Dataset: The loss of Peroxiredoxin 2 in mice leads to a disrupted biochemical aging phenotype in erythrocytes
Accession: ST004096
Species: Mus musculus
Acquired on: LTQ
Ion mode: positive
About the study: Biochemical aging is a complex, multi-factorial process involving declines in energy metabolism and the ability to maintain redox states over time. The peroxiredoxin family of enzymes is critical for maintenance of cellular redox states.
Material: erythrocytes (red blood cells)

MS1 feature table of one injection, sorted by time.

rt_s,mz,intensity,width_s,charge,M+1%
370,495.2,1.9e4,10,-,-
370,239.2,1.9e4,22,-,-
370,874.3,1.5e4,3,-,-
370,504.3,1.5e4,10,-,-
370,912.4,1.1e4,3,-,-
370,404.7,5.8e4,1,-,-
370,571.5,5.4e4,2,-,-
370,650.2,5.3e4,6,-,-
370,524.6,3.2e4,7,-,-
370,272.1,2.9e4,4,-,-
370,235.1,2.8e4,19,-,-
370,443.4,2.7e4,2,-,-
370,449.5,2.6e4,6,-,-
370,778.4,2.2e4,2,-,-
370,506.3,2.0e4,10,-,-
370,783.4,2.0e4,2,-,-
370,719.3,2.0e4,4,-,-
370,364.1,1.9e4,3,-,-
370,758.4,1.8e4,4,-,-
370,228.2,1.8e4,7,-,-
370,627.1,1.6e4,4,-,-
370,568.4,1.5e4,2,-,-
370,628.1,1.3e4,3,-,-
370,674.3,1.2e4,3,-,-
370,565.4,1.1e4,5,-,-
370,621.5,9.3e3,4,-,-
371,572.1,3.7e4,3,-,-
371,784.8,3.7e4,5,-,-
371,704.8,3.4e4,6,-,-
371,160.3,3.2e4,2,-,-
371,646.5,2.7e4,4,-,-
371,387.3,2.5e4,4,-,-
371,645.4,2.4e4,3,-,-
371,385.3,2.3e4,25,-,-
371,508.2,2.2e4,6,-,-
371,534.3,2.1e4,8,-,-
371,267.1,1.8e4,8,-,-
371,605.1,1.8e4,2,-,-
371,524.1,1.6e4,4,-,-
371,292.4,1.5e4,2,-,-
371,728.7,1.1e4,3,-,-
371,549.4,5.4e4,2,1,37
371,323.5,5.4e4,8,-,-
371,889.2,5.0e4,5,1,74
371,679.7,4.1e4,3,-,-
371,100.2,3.8e4,37,-,-
371,406.3,3.8e4,4,-,-
371,308.1,3.3e4,3,-,-
371,700.4,3.2e4,3,1,42
371,240.1,3.1e4,10,-,-
371,226.2,2.7e4,2,-,-
371,251.1,2.6e4,6,-,-
371,507.2,2.4e4,8,-,-
371,750.4,2.3e4,4,-,-
371,271.1,2.2e4,5,-,-
371,578.7,2.1e4,6,-,-
371,839.7,1.9e4,6,-,-
371,244.3,1.8e4,6,-,-
371,707.8,1.6e4,3,-,-
371,386.3,1.5e4,14,-,-
371,475.4,1.4e4,3,-,-
371,794.6,1.4e4,5,-,-
371,866.8,1.3e4,5,-,-
371,767.4,9.9e3,6,-,-
371,680.6,4.7e4,7,-,-
371,304.9,4.6e4,5,-,-
371,756.4,4.2e4,4,1,58
371,296.3,3.7e4,4,-,-
371,683.9,3.4e4,6,-,-
371,670.9,3.0e4,7,-,-
371,383.4,2.9e4,9,-,-
371,415.2,2.5e4,8,-,-
371,687.0,2.4e4,3,-,-
371,498.2,2.2e4,5,-,-
371,564.3,2.2e4,3,-,-
371,389.3,2.1e4,11,-,-
371,250.1,1.9e4,5,-,-
371,906.4,1.8e4,2,-,-
371,902.7,1.8e4,6,-,-
371,231.1,1.7e4,6,-,-
371,266.1,1.6e4,4,-,-
371,538.6,1.5e4,4,-,-
371,953.5,1.2e4,6,-,-
371,379.6,1.1e4,2,-,-
372,192.0,4.1e4,13,-,-
372,836.0,3.9e4,7,-,-
372,413.4,3.8e4,4,-,-
372,723.0,3.8e4,2,-,-
372,800.4,3.3e4,6,-,-
372,256.2,3.1e4,2,-,-
372,331.9,2.5e4,10,-,-
372,799.4,2.2e4,11,-,-
372,464.2,2.1e4,4,-,-
372,545.3,1.9e4,4,-,-
372,729.9,1.9e4,5,-,-
372,731.2,1.9e4,5,-,-
372,444.4,1.8e4,5,-,-
372,744.7,1.6e4,3,-,-
372,252.1,1.5e4,17,-,-
372,782.2,1.5e4,3,-,-
372,277.2,1.4e4,5,-,-
372,480.3,1.4e4,2,-,-
372,516.7,1.3e4,4,-,-
372,476.3,1.3e4,7,-,-
372,902.4,1.2e4,8,-,-
372,304.1,4.9e4,7,-,-
372,722.1,4.7e4,6,-,-
372,542.4,2.9e4,5,-,-
372,544.2,2.9e4,3,-,-
372,310.7,2.5e4,3,-,-
372,896.6,2.5e4,3,-,-
372,547.1,2.4e4,3,-,-
372,745.2,2.2e4,4,-,-
372,521.2,1.8e4,10,-,-
372,672.4,1.8e4,4,-,-
372,489.8,1.7e4,4,-,-
372,754.3,1.7e4,6,-,-
372,264.1,1.6e4,3,-,-
372,551.6,1.5e4,6,-,-
372,253.2,1.4e4,5,-,-
372,462.1,1.3e4,3,-,-
372,481.5,1.3e4,3,-,-
373,666.3,5.3e4,2,1,35
373,334.2,3.0e4,8,-,-
373,490.3,2.6e4,4,-,-
373,301.2,2.6e4,13,-,-
373,248.1,2.4e4,4,-,-
373,665.5,2.3e4,5,-,-
373,294.1,2.3e4,17,-,-
373,820.0,2.2e4,4,-,-
373,447.2,2.1e4,9,-,-
373,416.2,2.1e4,10,-,-
373,380.2,1.9e4,4,-,-
373,668.2,1.9e4,6,-,-
373,462.4,1.6e4,4,-,-
373,437.4,3.9e4,4,-,-
373,470.2,3.2e4,6,-,-
373,707.1,3.1e4,4,-,-
373,919.5,2.8e4,4,1,52
373,511.0,2.7e4,6,-,-
373,862.0,2.6e4,5,-,-
373,221.0,2.2e4,12,-,-
373,711.4,2.0e4,6,-,-
373,648.5,2.0e4,5,-,-
373,512.6,1.8e4,3,-,-
373,453.2,1.7e4,3,-,-
373,697.2,1.7e4,3,-,-
373,634.3,1.6e4,3,-,-
373,535.5,1.5e4,2,-,-
373,652.2,1.4e4,4,-,-
373,719.9,5.3e4,2,-,-
373,432.5,4.7e4,8,-,-
373,255.1,3.6e4,15,-,-
373,268.1,3.6e4,9,-,-
373,321.9,3.1e4,2,-,-
373,671.5,3.1e4,3,-,-
373,218.2,3.0e4,7,-,-
373,300.1,2.5e4,19,-,-
373,284.2,2.5e4,8,-,-
373,874.6,2.5e4,2,-,-
373,283.1,2.4e4,9,-,-
373,381.5,2.3e4,3,-,-
373,914.3,2.3e4,5,-,-
373,345.2,2.2e4,6,-,-
373,714.2,2.0e4,3,-,-
373,449.2,1.9e4,3,-,-
373,792.5,1.8e4,5,-,-
373,796.5,1.6e4,9,-,-
373,662.5,1.6e4,5,-,-
373,538.0,1.4e4,3,-,-
373,553.1,1.3e4,4,-,-
374,862.5,3.8e4,5,-,-
374,860.4,3.6e4,3,-,-
374,336.4,3.5e4,4,-,-
374,482.0,3.4e4,4,-,-
374,523.5,2.8e4,5,-,-
374,270.2,2.7e4,7,-,-
374,838.4,2.2e4,3,-,-
374,584.2,2.2e4,5,-,-
374,907.6,2.1e4,3,-,-
374,554.3,2.0e4,8,-,-
374,363.1,2.0e4,11,-,-
374,533.2,2.0e4,4,-,-
374,696.4,1.8e4,7,-,-
374,497.3,1.7e4,4,-,-
374,684.8,1.6e4,5,-,-
374,461.4,1.5e4,8,-,-
374,833.9,5.0e4,3,-,-
374,438.6,4.6e4,4,-,-
374,362.1,4.4e4,12,-,-
374,647.4,3.9e4,4,-,-
374,376.1,2.7e4,17,-,-
374,443.7,2.6e4,3,-,-
374,600.2,2.2e4,6,-,-
374,160.3,2.2e4,5,-,-
374,242.3,2.2e4,9,-,-
374,552.3,2.1e4,4,-,-
374,877.6,2.1e4,4,-,-
374,618.4,2.0e4,6,-,-
374,539.0,1.7e4,4,-,-
374,400.3,1.6e4,7,-,-
374,747.3,1.3e4,5,-,-
375,780.5,4.4e4,3,1,54
375,861.4,4.4e4,4,-,-
375,336.8,3.9e4,9,-,-
375,445.3,3.8e4,5,-,-
375,519.2,3.8e4,7,-,-
375,646.8,3.6e4,3,-,-
375,863.0,3.5e4,7,1,82
375,850.5,3.0e4,8,-,-
375,525.6,2.9e4,3,-,-
375,547.7,2.8e4,2,-,-
375,904.5,2.7e4,5,-,-
375,220.0,2.6e4,23,-,-
375,651.3,2.3e4,12,-,-
375,686.5,2.2e4,4,-,-
375,678.5,2.2e4,5,-,-
375,876.0,2.2e4,2,-,-
375,548.9,2.1e4,4,-,-
375,634.9,1.9e4,3,-,-
375,921.4,1.7e4,8,-,-
375,267.2,1.5e4,2,-,-
375,523.2,1.5e4,3,-,-
375,842.0,1.1e4,3,-,-
375,845.0,8.3e3,4,-,-
375,179.1,5.4e4,10,-,-
375,888.3,4.7e4,4,-,-
375,824.6,4.4e4,8,-,-
375,450.0,4.1e4,8,1,31
375,384.3,3.7e4,3,-,-
375,723.2,2.8e4,4,-,-
375,225.1,2.8e4,8,-,-
375,282.2,2.5e4,6,-,-
375,867.9,2.1e4,2,-,-
375,798.6,2.1e4,3,-,-
375,537.5,2.0e4,2,-,-
375,617.5,1.5e4,3,-,-
375,276.1,1.5e4,7,-,-
375,562.3,1.5e4,5,-,-
375,561.2,1.2e4,3,-,-
375,661.4,9.7e3,3,-,-
375,374.3,9.2e3,3,-,-
375,721.8,5.8e4,2,-,-
375,367.3,5.7e4,9,-,-
375,586.2,4.9e4,4,1,54
375,778.3,3.1e4,4,-,-
375,257.1,2.5e4,22,-,-
375,814.5,2.1e4,10,-,-
375,281.1,1.9e4,13,-,-
375,375.4,1.8e4,7,-,-
375,719.4,1.7e4,2,-,-
375,577.7,1.6e4,5,-,-
375,816.5,1.6e4,4,-,-
375,836.6,1.5e4,5,-,-
375,373.3,1.5e4,15,-,-
375,793.4,1.4e4,2,-,-
375,493.1,1.1e4,4,-,-
375,910.1,9.6e3,3,-,-
376,212.1,4.6e4,25,-,-
376,280.1,4.4e4,9,-,-
376,774.5,4.2e4,2,-,-
376,720.3,4.2e4,1,-,-
376,323.2,3.6e4,1,-,-
376,210.9,3.6e4,31,-,-
376,647.8,3.3e4,2,-,-
376,377.3,3.2e4,9,-,-
376,520.1,3.1e4,7,-,-
376,344.0,3.1e4,1,-,-
376,369.4,2.9e4,3,-,-
376,368.4,2.9e4,15,-,-
376,215.1,2.5e4,20,-,-
376,189.0,2.5e4,14,-,-
376,446.4,2.1e4,7,-,-
376,875.1,2.1e4,2,-,-
376,311.2,2.0e4,5,-,-
376,230.2,1.9e4,7,-,-
376,370.3,1.9e4,8,-,-
376,885.6,1.9e4,3,-,-
376,844.0,1.9e4,4,-,-
376,738.5,1.9e4,4,-,-
376,915.5,1.8e4,2,-,-
376,510.5,1.6e4,4,-,-
376,540.6,1.5e4,3,-,-
376,566.2,1.4e4,3,-,-
376,878.7,1.4e4,4,-,-
376,660.3,9.3e3,2,-,-
376,615.7,9.1e3,3,-,-
376,227.1,2.3e4,16,-,-
376,688.3,2.3e4,6,-,-
376,664.4,2.2e4,5,-,-
376,406.5,2.0e4,7,-,-
376,703.3,1.9e4,7,-,-
376,872.2,1.7e4,4,-,-
376,585.4,1.4e4,2,-,-
376,517.4,1.2e4,3,-,-
376,865.5,9.3e3,3,-,-
376,691.8,7.3e3,2,-,-
377,527.1,3.0e4,3,-,-
377,319.3,2.1e4,4,-,-
377,535.9,2.1e4,2,-,-
377,540.1,2.1e4,2,-,-
377,531.5,2.1e4,4,-,-
377,542.1,1.9e4,4,-,-
377,314.1,1.8e4,10,-,-
377,802.9,1.7e4,2,-,-
377,638.1,1.6e4,3,-,-
377,596.9,1.5e4,2,-,-
377,794.5,1.1e4,6,-,-
377,337.1,3.0e4,4,-,-
377,332.9,2.7e4,5,-,-
377,610.2,2.2e4,10,-,-
377,444.3,1.3e4,2,-,-
377,517.9,1.2e4,4,-,-
377,320.9,4.2e4,4,-,-
377,328.1,2.8e4,7,-,-
377,289.1,2.7e4,8,-,-
377,287.1,2.2e4,14,-,-
377,405.4,1.5e4,5,-,-
377,632.0,1.5e4,2,-,-
377,599.8,1.5e4,2,-,-
377,718.1,1.0e4,5,-,-
377,636.9,8.1e3,3,-,-
377,488.2,7.7e3,2,-,-
377,524.0,7.2e3,2,-,-
377,717.3,6.4e3,4,-,-
378,570.1,2.9e4,2,1,45
378,608.1,2.6e4,2,-,-
378,191.0,2.5e4,14,-,-
378,293.1,1.6e4,10,-,-
378,609.4,1.1e4,6,-,-
378,602.1,9.4e3,3,-,-
378,224.0,5.1e4,27,-,-
378,330.9,3.7e4,4,-,-
378,297.1,2.8e4,17,-,-
378,219.0,2.8e4,5,-,-
378,811.0,1.6e4,2,-,-
378,342.4,1.5e4,3,-,-
378,404.2,1.4e4,4,-,-
378,263.1,1.4e4,9,-,-
378,335.2,1.3e4,3,-,-
378,372.1,9.4e3,3,-,-
378,459.5,7.0e3,2,-,-
379,318.0,2.9e4,8,-,-
379,578.2,1.3e4,2,-,-
379,360.1,1.3e4,5,-,-
379,343.5,9.7e3,10,-,-
379,801.1,6.1e3,3,-,-
379,114.2,4.4e4,39,-,-
379,299.1,2.7e4,15,-,-
379,326.3,2.7e4,6,-,-
379,274.1,2.6e4,8,-,-
379,316.1,2.6e4,9,-,-
379,319.9,2.5e4,13,-,-
379,230.1,2.1e4,10,-,-
379,340.2,2.0e4,3,-,-
379,273.1,1.8e4,5,-,-
379,243.1,1.7e4,15,-,-
379,154.4,1.5e4,4,-,-
379,265.1,1.3e4,8,-,-
379,416.5,1.2e4,3,-,-
379,361.7,1.1e4,4,-,-
379,245.2,3.6e4,7,-,-
379,272.1,3.0e4,7,-,-
379,317.0,2.4e4,6,-,-
379,303.1,1.9e4,4,-,-
379,275.1,1.6e4,4,-,-
379,125.2,1.3e4,35,-,-
379,249.1,1.2e4,6,-,-
379,365.1,1.0e4,3,-,-
380,171.2,5.4e4,24,-,-
380,229.1,3.8e4,6,-,-
380,313.0,2.7e4,19,-,-
380,288.1,2.4e4,8,-,-
380,285.1,1.9e4,25,-,-
380,291.2,1.5e4,9,-,-
380,282.1,1.4e4,8,-,-
380,277.1,1.1e4,5,-,-
380,388.2,7.3e3,8,-,-
380,390.4,2.3e4,6,-,-
380,290.1,2.0e4,4,-,-
380,311.0,1.9e4,5,-,-
380,322.1,1.8e4,6,-,-
380,441.1,1.6e4,2,-,-
380,365.9,1.1e4,3,-,-
380,106.2,1.0e4,4,-,-
381,329.3,2.7e4,4,-,-
381,190.1,2.4e4,22,-,-
381,286.1,2.2e4,11,-,-
381,262.0,2.1e4,9,-,-
381,403.4,2.0e4,4,-,-
381,363.7,1.9e4,4,-,-
381,292.1,1.7e4,5,-,-
381,158.2,1.6e4,7,-,-
381,372.9,1.1e4,5,-,-
381,448.6,8.5e3,2,-,-
381,108.2,7.4e3,2,-,-
381,188.0,3.0e4,17,-,-
381,232.1,2.6e4,6,-,-
381,244.1,1.9e4,11,-,-
381,428.0,1.6e4,2,-,-
